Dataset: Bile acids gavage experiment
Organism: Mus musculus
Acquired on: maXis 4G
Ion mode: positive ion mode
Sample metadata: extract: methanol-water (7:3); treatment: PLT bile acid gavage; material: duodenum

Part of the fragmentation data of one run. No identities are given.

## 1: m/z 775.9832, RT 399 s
104.111	62
105.114	5
184.075	20
459.250	12
478.321	5
479.331	4
480.302	4
485.263	5
496.337	53
497.336	11
498.337	7
515.307	4
518.320	100
519.323	18
520.320	4
522.350	11
523.347	6
528.320	4
534.287	5
544.262	3
544.333	21
545.360	4

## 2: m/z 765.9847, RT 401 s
104.111	67
105.115	5
184.074	23
339.288	3
459.245	8
460.249	4
478.319	5
480.305	3
496.336	53
497.297	4
497.344	14
499.339	3
502.292	3
518.319	100
519.257	2
519.321	26
520.331	5
521.331	3
522.354	10
523.343	3
542.322	3
544.325	3

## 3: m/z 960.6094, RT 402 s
339.287	32
340.291	8
419.253	4
462.295	19
463.298	5
480.306	100
481.309	27
482.311	5
496.337	3
502.289	2
522.351	2

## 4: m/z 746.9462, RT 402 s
104.110	17
184.073	23
339.290	4
478.324	4
480.308	8
481.302	3
496.336	100
497.343	23
498.343	5
502.282	6
518.320	18
519.331	3
522.353	4
524.260	3

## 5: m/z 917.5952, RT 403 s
155.010	3
216.063	3
266.283	3
284.294	3
308.295	3
339.288	46
340.290	10
341.296	2
419.252	4
420.282	4
438.295	47
439.300	14
440.303	3
460.279	3
462.297	19
463.302	5
480.305	100
481.308	24
482.313	5
482.355	5

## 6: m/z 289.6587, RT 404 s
86.102	13
102.093	9
104.111	51
112.999	19
125.003	29
131.009	9
149.013	16
162.947	10
180.961	13
181.026	12
184.046	12
184.074	100
185.084	13
190.961	26
214.941	10
216.979	43
228.980	32
232.943	11
240.098	26
256.002	43
270.968	9
272.992	14

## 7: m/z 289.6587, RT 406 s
86.101	12
104.112	33
125.003	12
131.006	14
136.936	6
149.015	12
154.949	7
167.025	10
181.027	8
184.075	100
185.078	10
190.963	20
214.944	8
216.979	17
228.983	12
232.954	8
240.102	13
252.953	8
256.004	19
258.006	10
272.990	8
274.037	7

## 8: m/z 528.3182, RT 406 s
86.099	4
104.111	100
105.114	7
184.074	31
185.078	6
186.079	12
240.097	8
313.271	4
337.275	4
339.288	13
459.241	5
467.207	4
475.214	7
478.328	11
479.334	4
480.348	5
485.266	8
504.341	16
518.322	7
522.358	7
525.366	9
528.319	11

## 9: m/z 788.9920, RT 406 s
104.111	100
105.115	3
184.079	9
438.289	3
459.247	5
462.342	3
480.348	5
485.260	12
496.333	6
502.328	3
504.340	2
518.316	23
519.329	6
520.331	6
522.357	31
523.374	7
528.329	5
536.381	3
544.335	63
545.333	14
786.595	3
788.992	7

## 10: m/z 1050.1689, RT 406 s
104.111	23
184.070	4
480.305	9
480.346	13
481.359	3
496.333	5
502.321	3
518.316	19
519.316	4
522.353	79
523.359	39
524.356	16
532.327	5
544.245	4
544.336	100
545.342	29
546.352	3
625.443	3
1039.682	5
1043.722	4
1045.713	23
1046.712	11

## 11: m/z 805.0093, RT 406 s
104.111	48
105.117	4
183.086	3
184.077	2
443.253	3
460.312	2
480.339	4
485.265	8
486.276	3
496.337	13
502.326	3
504.334	3
506.349	2
518.329	6
519.303	2
522.347	20
523.355	6
541.320	4
544.335	100
545.332	15
546.338	9
802.497	4

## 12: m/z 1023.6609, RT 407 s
104.111	34
105.113	3
184.074	9
480.343	9
485.266	6
496.336	28
497.341	15
498.340	4
502.326	19
503.329	6
504.347	2
518.320	17
519.332	4
522.352	41
523.357	18
524.362	4
532.327	2
544.335	100
545.341	23
546.348	5
1019.694	4
1020.700	3

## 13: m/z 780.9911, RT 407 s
104.111	60
184.077	27
186.080	5
459.250	9
480.351	11
481.317	8
481.340	9
485.263	12
496.339	16
497.346	13
502.312	15
504.356	6
505.343	6
518.324	63
519.321	13
520.320	7
522.355	100
523.351	12
524.363	6
544.334	57
545.332	13
684.288	5

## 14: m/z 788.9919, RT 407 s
104.112	100
121.090	5
184.073	30
185.084	5
480.342	7
486.274	4
496.328	13
496.358	10
497.342	8
502.325	14
518.320	70
519.321	19
522.345	22
523.365	24
532.331	5
543.313	7
544.339	65
545.340	25
546.350	6
566.325	5
637.183	4
786.620	5

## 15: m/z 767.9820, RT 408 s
86.101	6
104.112	100
184.074	25
306.177	6
459.234	6
460.268	6
480.352	18
481.351	13
485.264	8
496.339	40
497.349	7
502.314	7
518.317	32
519.325	22
520.308	11
522.294	10
522.358	57
523.352	24
524.366	7
532.326	5
544.333	43
545.327	9

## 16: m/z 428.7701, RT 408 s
86.104	18
95.091	29
104.109	44
167.038	12
184.076	100
190.974	12
202.120	17
228.986	11
234.185	14
240.099	84
244.031	11
246.977	13
281.151	20
296.050	23
314.068	26
335.192	23
336.190	12
339.214	22
340.222	15
357.224	25
426.195	24
426.399	11

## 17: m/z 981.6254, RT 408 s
104.111	73
105.119	10
184.074	37
459.252	16
478.331	7
480.276	9
480.349	10
482.367	7
485.271	9
496.342	100
497.340	37
498.343	7
499.335	6
502.321	53
503.332	8
507.257	8
518.319	30
519.323	9
522.350	32
523.356	9
544.334	78
545.338	27

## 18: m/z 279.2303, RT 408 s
86.102	11
95.088	4
98.989	7
104.110	36
112.995	6
118.924	20
125.002	16
131.003	10
136.934	19
154.945	19
162.948	6
167.021	5
172.953	32
180.955	10
184.075	31
190.965	100
192.957	6
198.970	15
208.972	7
216.978	35
217.985	6
228.980	5

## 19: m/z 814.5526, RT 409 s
104.112	38
105.115	4
184.073	19
185.081	3
199.185	3
433.227	2
459.246	44
460.251	14
473.207	2
485.266	6
496.338	5
518.320	100
519.319	29
520.294	3
520.328	7
521.253	2
522.365	3
523.361	2
544.339	13
545.347	4

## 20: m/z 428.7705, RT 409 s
104.111	13
147.116	15
177.022	13
184.073	100
200.017	15
202.046	13
225.069	14
240.099	35
243.039	15
246.986	14
263.164	14
290.161	17
317.174	12
331.217	13
335.154	16
336.201	13
353.191	17
357.240	12

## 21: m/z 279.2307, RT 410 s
86.101	12
95.088	5
98.989	7
104.111	60
112.994	7
118.924	22
125.001	12
136.934	33
154.944	16
162.949	13
167.022	9
172.953	59
180.963	6
184.074	43
190.964	100
192.960	6
198.969	25
208.974	9
216.980	34
217.984	11
228.979	6
234.996	5

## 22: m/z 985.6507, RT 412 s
104.112	14
184.076	12
459.248	4
464.313	6
480.319	3
480.355	5
496.339	9
497.341	5
498.343	3
502.287	4
504.347	2
508.375	4
510.348	3
518.319	29
519.321	10
520.342	7
522.353	100
523.359	18
524.361	5
544.334	8

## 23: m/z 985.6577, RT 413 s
104.110	32
184.074	33
459.237	7
464.318	14
480.340	8
485.255	8
496.335	26
497.343	8
498.362	6
502.294	10
508.372	7
510.352	45
511.350	6
518.319	45
519.326	21
520.335	17
522.354	100
523.358	26
524.361	6
532.337	24
533.339	12
544.349	9

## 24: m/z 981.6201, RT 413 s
104.114	61
184.073	21
353.306	8
443.257	8
459.249	11
464.314	7
473.253	8
496.337	93
497.342	31
498.341	17
502.285	14
502.326	14
510.352	49
511.356	26
518.319	100
519.323	27
520.326	20
522.352	79
523.361	10
532.336	57
544.335	21
545.353	10

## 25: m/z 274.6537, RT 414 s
86.103	17
104.111	54
112.992	17
125.004	12
131.006	20
136.934	19
139.042	6
149.012	22
154.948	14
162.951	6
172.952	24
181.965	6
184.073	100
190.965	50
192.957	6
210.967	7
212.998	9
216.981	44
228.977	16
244.028	13
258.040	13
272.991	6

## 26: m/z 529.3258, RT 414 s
86.103	4
104.111	66
146.984	4
184.075	3
195.004	5
198.973	2
327.287	5
437.203	3
469.266	5
471.283	10
472.289	3
473.262	100
474.266	6

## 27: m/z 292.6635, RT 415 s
81.078	13
104.110	30
105.118	10
125.000	9
131.002	12
149.014	13
162.948	12
163.018	6
172.956	9
180.957	9
181.028	7
184.075	100
190.964	43
192.966	7
198.973	15
210.971	9
216.982	28
228.979	21
240.111	7
244.028	10
246.991	14
255.119	9

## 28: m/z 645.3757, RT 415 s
106.069	4
122.063	10
134.063	4
140.074	9
152.073	22
170.083	5
188.093	43
189.095	4
206.103	9
220.037	9
276.062	3
294.072	8
341.303	100
342.307	27
343.313	4
542.323	11
543.324	3
560.334	18
561.337	7
590.342	3
608.361	2

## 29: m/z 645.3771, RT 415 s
106.070	3
122.064	8
134.062	3
140.073	8
152.073	17
170.083	5
188.093	41
189.098	4
206.103	9
220.037	9
250.047	2
276.062	3
294.073	8
341.304	100
342.308	24
343.311	4
542.322	13
543.325	4
560.335	25
561.334	9
590.344	4
608.357	6

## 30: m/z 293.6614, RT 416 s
86.101	4
93.076	6
98.975	5
104.112	24
112.994	12
125.002	9
130.997	5
136.931	14
154.942	6
167.027	11
172.954	10
180.961	9
184.075	100
190.966	16
192.956	10
198.971	12
210.972	7
216.979	20
226.015	4
228.980	22
258.042	10
266.141	5

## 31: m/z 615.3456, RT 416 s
104.115	22
176.095	7
181.088	5
184.078	22
188.094	5
220.036	7
238.048	6
256.061	7
274.070	8
341.226	5
341.308	100
342.307	9
478.237	5
520.243	5
523.235	14
524.221	5
525.228	4
548.366	28
549.402	5
560.339	6
562.291	16
586.281	5

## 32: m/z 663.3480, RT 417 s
152.075	59
206.025	38
246.091	69
290.039	25
308.048	37
335.177	28
341.307	52
443.250	57
461.270	100
462.263	32
504.309	26
523.229	32
544.255	25
546.324	49
560.333	54
561.337	26
562.282	30
608.356	57
630.338	61
644.384	54
648.362	37
649.339	34

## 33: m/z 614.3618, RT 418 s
86.104	4
95.049	5
104.111	11
122.064	12
140.071	5
158.081	20
176.092	17
184.072	14
185.070	5
220.036	17
238.041	5
285.277	5
313.272	7
339.291	6
340.304	5
341.304	100
342.310	30
343.310	6
344.252	4
477.221	5
523.240	6
542.324	5

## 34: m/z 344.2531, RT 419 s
133.081	4
136.934	20
140.928	7
154.941	12
172.954	18
176.952	4
190.036	7
190.964	100
192.963	7
197.982	7
210.970	6
215.996	21
228.980	19
233.032	5
239.989	12
242.010	9
246.992	19
252.001	5
254.014	5
257.996	10
272.018	7
274.917	5

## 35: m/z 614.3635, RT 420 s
104.112	11
111.120	4
122.064	10
137.061	4
140.072	19
158.082	27
160.091	4
176.092	16
184.076	8
189.159	3
220.037	24
267.262	4
276.061	5
276.076	5
294.075	11
341.302	100
342.304	22
449.186	4
459.246	4
485.259	5
542.340	4
560.341	6

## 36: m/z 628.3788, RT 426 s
106.069	11
122.064	43
124.076	13
140.074	11
152.074	43
153.070	7
184.075	12
188.094	100
202.033	6
206.102	15
220.037	42
221.037	7
276.059	30
277.066	8
294.318	12
466.325	7
487.269	6
500.309	7
544.336	42
545.339	13
574.349	7
592.361	9

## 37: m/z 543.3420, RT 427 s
86.101	4
104.111	15
146.984	54
164.994	4
184.075	10
240.098	8
341.303	48
342.307	4
363.284	2
477.227	3
485.261	9
486.263	4
487.210	3
487.278	100
488.281	9
541.338	2
543.337	3

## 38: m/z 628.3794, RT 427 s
79.060	12
104.112	10
106.070	13
110.067	11
122.063	42
140.075	11
152.073	23
184.073	29
188.094	100
189.097	9
206.104	26
220.035	33
224.064	7
276.064	39
294.069	10
341.305	9
477.241	12
487.254	7
526.336	11
544.340	44
545.342	19
575.365	7

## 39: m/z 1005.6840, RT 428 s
104.112	4
184.074	56
185.076	4
341.303	19
342.310	4
421.268	4
464.313	10
465.313	4
482.322	45
483.329	9
496.336	3
504.305	6
505.307	2
522.351	11
523.355	5
524.368	100
525.372	31
526.286	12
526.375	5
546.351	5
1001.591	2

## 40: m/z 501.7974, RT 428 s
120.969	3
145.999	3
164.010	2
195.004	3
341.304	15
342.307	2
443.253	12
461.261	100
462.266	12
477.226	6
495.239	3

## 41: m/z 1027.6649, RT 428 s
104.111	7
184.076	15
207.995	3
341.309	5
342.306	3
464.311	3
482.325	12
483.327	3
487.283	9
504.305	26
505.307	5
522.355	4
524.366	4
525.378	3
526.283	5
544.338	10
545.355	5
546.351	100
547.357	29
548.290	10
548.364	7
549.300	4

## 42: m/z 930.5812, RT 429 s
104.110	3
105.117	3
184.078	6
198.056	3
216.055	4
217.066	3
310.312	6
341.303	80
342.304	26
422.268	4
424.334	3
464.311	23
465.313	10
480.343	3
482.322	100
483.264	3
483.326	35
484.343	4
524.369	9
525.372	3
544.334	4
546.378	5

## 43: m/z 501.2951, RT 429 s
120.969	4
146.001	3
195.003	3
308.944	2
341.302	21
342.304	2
443.250	15
461.261	100
462.265	8
477.226	8
478.227	2
495.238	6

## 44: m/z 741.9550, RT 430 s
216.065	4
310.310	6
341.303	55
342.307	14
421.266	7
464.310	19
465.312	9
482.321	100
483.324	27
484.331	4
504.301	12
505.303	2
582.227	2
643.280	2

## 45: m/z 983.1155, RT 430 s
341.302	10
464.309	8
465.320	3
482.322	80
483.325	22
484.325	4
496.341	4
497.341	4
498.340	2
504.303	100
505.306	18
506.308	3

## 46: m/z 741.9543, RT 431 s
216.063	5
310.310	6
341.302	73
342.308	16
343.309	3
421.269	5
464.312	24
465.314	8
482.321	100
483.327	24
484.328	5
504.304	11
505.318	2
643.277	2

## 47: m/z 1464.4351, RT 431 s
464.307	3
482.269	3
482.319	100
483.327	23
484.334	6
496.340	8
497.343	4
504.308	18
505.303	4
522.339	2
524.371	29
525.373	8
963.639	43
964.655	17
965.640	6
985.621	32
986.623	11
1006.702	2
1007.643	2
1444.983	4

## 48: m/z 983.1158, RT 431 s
341.301	8
464.311	7
482.321	68
483.323	17
484.326	4
496.336	5
497.341	3
504.303	100
505.307	21

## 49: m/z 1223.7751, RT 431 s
341.304	6
464.308	6
482.323	100
483.325	28
484.328	3
496.332	3
504.305	12
505.306	3
524.369	7
525.377	4
963.641	12
964.647	6
1007.602	2

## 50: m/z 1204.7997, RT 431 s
341.327	3
464.324	4
482.228	3
482.321	100
483.231	2
483.323	23
485.342	2
504.302	5
524.366	15
525.378	3
526.304	3
546.341	3
547.365	5
548.367	3
558.315	3
945.632	3
963.583	4
963.649	26
964.645	13
965.657	7

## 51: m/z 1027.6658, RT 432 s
104.111	10
184.074	5
487.276	5
504.307	4
524.368	38
525.371	11
546.350	100
547.354	28
548.299	3
548.359	6

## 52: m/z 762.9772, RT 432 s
104.111	13
105.121	2
184.043	3
184.071	30
185.079	3
341.305	5
342.305	2
482.328	7
483.331	4
487.274	4
496.336	3
504.301	6
524.252	2
524.370	100
525.375	32
526.306	3
526.367	8
527.364	2
546.352	11
547.360	2
618.252	3
760.564	3

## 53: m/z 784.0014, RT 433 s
104.111	21
184.074	12
506.360	3
524.370	100
525.372	35
526.373	6
546.351	23
547.353	5

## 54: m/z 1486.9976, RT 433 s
104.109	4
105.113	2
482.325	4
524.366	100
525.064	3
525.371	33
526.371	8
528.146	2
546.341	3
963.653	2
964.660	3
1005.686	40
1006.697	12
1007.606	2
1007.707	5
1008.601	2
1047.719	5

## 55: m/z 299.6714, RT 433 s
86.102	12
104.110	79
112.995	16
125.005	16
131.006	20
136.933	18
149.015	22
154.941	9
162.949	17
163.018	17
167.023	11
172.955	13
184.075	100
190.963	59
192.958	10
198.970	10
216.979	34
228.977	37
234.988	10
240.104	12
246.988	18
258.041	9

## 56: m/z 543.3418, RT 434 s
104.111	43
146.984	4
341.301	6
487.275	100
488.280	8
506.357	6
507.361	2
513.806	5
514.308	2
543.342	15

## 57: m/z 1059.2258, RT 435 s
104.112	4
524.366	100
525.372	29
526.372	6
546.280	3
546.352	72
547.353	20
548.358	6
1047.736	31
1048.741	19
1049.749	7

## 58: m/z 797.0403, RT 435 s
104.112	23
184.074	8
487.278	8
488.283	2
506.350	2
524.311	4
524.367	99
525.371	30
526.375	7
546.349	100
547.356	27
548.355	7

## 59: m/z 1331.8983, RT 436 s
104.109	5
524.269	2
524.369	100
525.372	31
526.376	4
546.347	10
547.358	2
1047.728	8
1048.744	5
1069.721	11
1070.714	7
1071.722	3

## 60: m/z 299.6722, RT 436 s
86.101	11
104.111	38
112.996	17
125.003	19
131.003	17
136.932	14
149.010	8
154.944	17
162.951	7
163.017	6
167.023	16
172.951	21
184.075	100
190.965	47
192.961	11
198.968	12
210.967	8
216.978	23
226.015	7
228.977	41
246.992	11
254.994	9

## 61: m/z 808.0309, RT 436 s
104.112	54
105.114	2
184.075	21
341.305	5
487.281	9
488.288	2
506.360	2
507.369	2
524.369	92
525.371	37
526.374	6
546.352	100
547.354	30
548.366	7
805.030	2
805.539	4

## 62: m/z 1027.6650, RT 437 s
104.109	14
184.075	8
482.322	3
487.269	8
496.332	3
498.336	4
504.304	12
518.326	2
524.370	71
525.372	14
526.312	2
526.371	3
546.352	100
547.352	27
548.289	9
548.362	9
549.357	2

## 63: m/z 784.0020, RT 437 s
104.111	19
184.074	47
185.075	3
258.111	2
341.303	4
464.321	3
465.314	3
482.324	12
487.267	4
497.349	3
506.362	4
508.302	3
518.321	4
522.348	3
524.371	100
525.373	22
526.377	5
546.357	36
547.353	12
548.346	3
570.269	3
781.543	3
